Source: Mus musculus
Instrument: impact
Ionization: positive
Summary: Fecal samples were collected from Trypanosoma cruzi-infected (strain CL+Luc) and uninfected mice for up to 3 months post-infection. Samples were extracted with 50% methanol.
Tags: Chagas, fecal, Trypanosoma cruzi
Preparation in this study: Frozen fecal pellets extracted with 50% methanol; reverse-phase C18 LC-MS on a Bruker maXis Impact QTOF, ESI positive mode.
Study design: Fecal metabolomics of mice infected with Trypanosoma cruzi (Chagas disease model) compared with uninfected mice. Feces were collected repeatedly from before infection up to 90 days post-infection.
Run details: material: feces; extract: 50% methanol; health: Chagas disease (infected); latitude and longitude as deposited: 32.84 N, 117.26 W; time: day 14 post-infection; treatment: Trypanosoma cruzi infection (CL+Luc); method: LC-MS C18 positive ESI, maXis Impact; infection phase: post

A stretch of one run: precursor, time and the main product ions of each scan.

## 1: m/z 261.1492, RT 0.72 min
30-100% | 86.103; 84.087
5-30% | 254.054; 246.092; 244.938; 214.118; 213.129; 200.134; 195.115; 166.075; 162.060; 148.066; 147.118; 136.084; 131.066; 130.091; 130.057; 129.106; 102.062; 85.091; 84.050
0-5% | 256.018

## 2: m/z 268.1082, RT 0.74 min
30-100% | 152.063; 136.068
5-30% | 221.168; 198.018; 153.047; 150.061; 137.112; 135.037; 110.076
0-5% | 266.190; 244.025; 234.955; 222.173; 216.026; 188.037; 165.064; 162.062; 153.066; 137.068; 98.981; 96.052; 84.086

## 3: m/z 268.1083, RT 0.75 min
30-100% | 152.062; 136.068
5-30% | 244.025; 221.169; 198.019; 162.060; 150.061; 137.113; 137.068; 135.036; 110.078; 84.087
0-5% | 266.187; 234.956; 216.028; 205.173; 165.057; 153.047; 130.094; 123.049; 119.053; 86.105

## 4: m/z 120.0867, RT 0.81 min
30-100% | 105.051; 103.060; 95.056; 91.060
5-30% | 120.086; 118.072; 106.054; 104.064; 102.052; 77.045
0-5% | 93.075; 92.064; 80.054; 78.048

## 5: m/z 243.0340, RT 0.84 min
30-100% | 162.060
5-30% | 238.005; 236.026; 226.044; 218.017; 208.035; 199.043; 190.023; 188.040; 172.011; 163.063; 144.050; 134.066; 120.086; 116.055
0-5% | 219.995; 207.027; 200.009; 185.048; 129.105; 110.076; 109.030

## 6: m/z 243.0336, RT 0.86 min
30-100% | 162.060
5-30% | 238.006; 236.027; 226.042; 218.017; 208.033; 199.043; 190.023; 172.011; 163.063; 144.050; 134.066; 116.055; 84.087
0-5% | 225.031; 219.998; 207.026; 200.009; 188.036; 130.093; 120.088; 86.103

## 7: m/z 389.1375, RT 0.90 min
30-100% | 166.092; 120.087
5-30% | 167.095; 162.061; 131.055; 121.090
0-5% | 149.064; 107.055; 103.061

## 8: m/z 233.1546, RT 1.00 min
30-100% | 216.946; 198.933; 168.931; 86.103; 74.067
5-30% | 175.124; 158.935; 156.080; 130.089; 120.087; 84.086

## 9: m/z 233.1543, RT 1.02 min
30-100% | 216.945; 198.935; 86.103; 74.066
5-30% | 176.944; 158.933; 110.076; 107.056; 84.967; 84.089

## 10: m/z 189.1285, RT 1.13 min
30-100% | 86.103
5-30% | 176.984; 136.957; 132.108; 121.971; 84.967
0-5% | 174.986; 84.086

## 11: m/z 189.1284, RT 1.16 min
30-100% | 86.103
5-30% | 176.984; 143.125; 132.108

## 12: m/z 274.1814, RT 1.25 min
30-100% | 252.969; 234.955
5-30% | 216.947; 198.934; 185.019; 157.140; 86.105
0-5% | 235.953; 219.116; 110.077

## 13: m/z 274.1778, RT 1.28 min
30-100% | 234.956
5-30% | 252.966; 235.957; 216.947; 198.934; 157.138; 116.076; 86.102; 84.966; 84.089
0-5% | 248.942; 146.068; 110.076

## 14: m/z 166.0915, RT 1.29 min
30-100% | 120.086; 103.060; 84.967
5-30% | 142.990; 121.090; 117.063; 116.057; 105.051; 104.065; 95.055; 93.074; 91.060; 77.046
0-5% | 145.059; 133.983; 128.055; 124.979; 119.077; 115.976; 107.055; 106.970; 102.978

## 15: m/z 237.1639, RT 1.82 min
30-100% | 234.956; 107.056
5-30% | 220.137; 217.944; 216.943; 204.949; 203.944; 201.930; 198.934; 186.941; 185.931; 183.918; 178.923; 169.939; 167.923; 144.088; 120.085; 72.088
0-5% | 200.936; 175.125; 168.933; 149.065

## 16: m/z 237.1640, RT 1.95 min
30-100% | 234.955; 107.055
5-30% | 220.140; 216.947; 213.927; 203.945; 201.928; 200.928; 198.936; 183.916; 169.936; 168.932; 166.094; 149.064; 120.087; 108.057; 84.088
0-5% | 107.025

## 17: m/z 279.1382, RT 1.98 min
30-100% | 136.082
5-30% | 248.945; 236.956; 235.956; 234.958; 201.927; 134.945; 123.085; 119.055; 116.077; 100.081; 91.061; 70.072
0-5% | 263.908; 213.929; 203.943; 186.945; 169.939; 167.922; 146.067; 137.078; 120.086

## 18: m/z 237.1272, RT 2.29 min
30-100% | 234.956
5-30% | 220.139; 218.942; 216.945; 203.943; 198.937; 186.941; 185.932; 183.918; 180.926; 174.990; 169.936; 168.928; 149.064; 146.098; 132.086; 121.070; 120.087; 110.079; 107.053; 103.059
0-5% | 142.989

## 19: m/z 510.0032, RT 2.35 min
30-100% | 494.285; 493.283; 265.092
5-30% | 477.254; 476.258; 464.251; 419.192; 266.091; 254.191; 251.076; 238.162; 229.212; 155.123; 98.102
0-5% | 214.200

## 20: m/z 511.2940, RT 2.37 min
30-100% | 494.288; 493.283
5-30% | 511.289; 495.293; 464.256; 450.242; 322.144; 266.093; 265.088; 254.193; 252.080; 251.077; 240.180; 229.202; 169.139; 155.126
0-5% | 150.062

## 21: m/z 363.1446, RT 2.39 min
30-100% | 304.097; 278.116; 260.106
5-30% | 305.096; 232.109; 231.079; 205.102; 167.111; 150.059; 110.077; 86.103; 86.042
0-5% | 181.060; 178.141; 176.078; 149.101; 130.091; 120.087; 113.078; 111.059; 84.049; 72.089

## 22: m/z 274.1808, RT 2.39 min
30-100% | 252.968; 234.957
5-30% | 236.954; 235.958; 216.945; 203.142; 198.935; 156.082; 149.065; 132.108; 132.087; 129.108; 121.071; 115.092; 110.076; 86.104; 84.089
0-5% | 269.924; 259.182; 147.062; 146.065; 84.967

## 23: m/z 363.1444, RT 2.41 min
30-100% | 304.097; 278.119; 260.108
5-30% | 305.102; 276.103; 233.094; 232.112; 223.157; 140.077; 86.102; 86.041; 84.050
0-5% | 304.050; 279.117; 261.112; 231.079; 219.078; 205.102; 167.112; 150.058; 113.076; 110.078

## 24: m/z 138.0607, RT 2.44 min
30-100% | 138.061; 78.041
5-30% | 124.046; 108.048; 96.049; 79.048
0-5% | 80.052

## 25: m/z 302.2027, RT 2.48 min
30-100% | 123.123; 102.097; 86.103
5-30% | 302.200; 263.910; 257.035; 248.946; 169.137; 145.102; 132.107; 130.094; 128.114; 126.098; 125.065; 124.124; 120.087; 110.073; 100.082; 85.035; 84.087; 81.077; 72.089

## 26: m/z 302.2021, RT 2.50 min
30-100% | 123.124; 102.097
5-30% | 302.201; 263.910; 248.941; 233.154; 203.142; 185.169; 173.096; 145.103; 143.076; 132.109; 128.112; 125.064; 110.076; 100.082; 86.103; 85.035; 84.088; 81.075; 74.067; 72.087

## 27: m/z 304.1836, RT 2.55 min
30-100% | 227.097; 145.102; 137.114; 132.108; 125.066; 100.081; 85.035
5-30% | 264.209; 263.907; 173.099; 146.087; 144.107; 143.075; 136.081; 130.094; 115.083; 110.077; 102.096; 97.072; 86.102; 84.087; 74.067

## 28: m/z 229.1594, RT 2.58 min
30-100% | 116.077; 86.103; 70.073
5-30% | 72.088
0-5% | 149.065; 141.107; 117.080; 107.056; 84.087; 71.076

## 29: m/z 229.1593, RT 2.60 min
30-100% | 116.077; 86.103; 70.072
5-30% | 72.088
0-5% | 149.064; 132.108; 120.087; 87.107; 84.087; 71.076; 69.078

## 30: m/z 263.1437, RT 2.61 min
30-100% | 170.066; 137.066
5-30% | 250.148; 244.938; 234.955; 188.075; 179.075; 171.068; 159.097; 146.064; 145.033; 144.083; 142.069; 132.087; 120.086; 107.055; 86.103; 84.087; 84.053; 72.088; 70.073
0-5% | 235.152
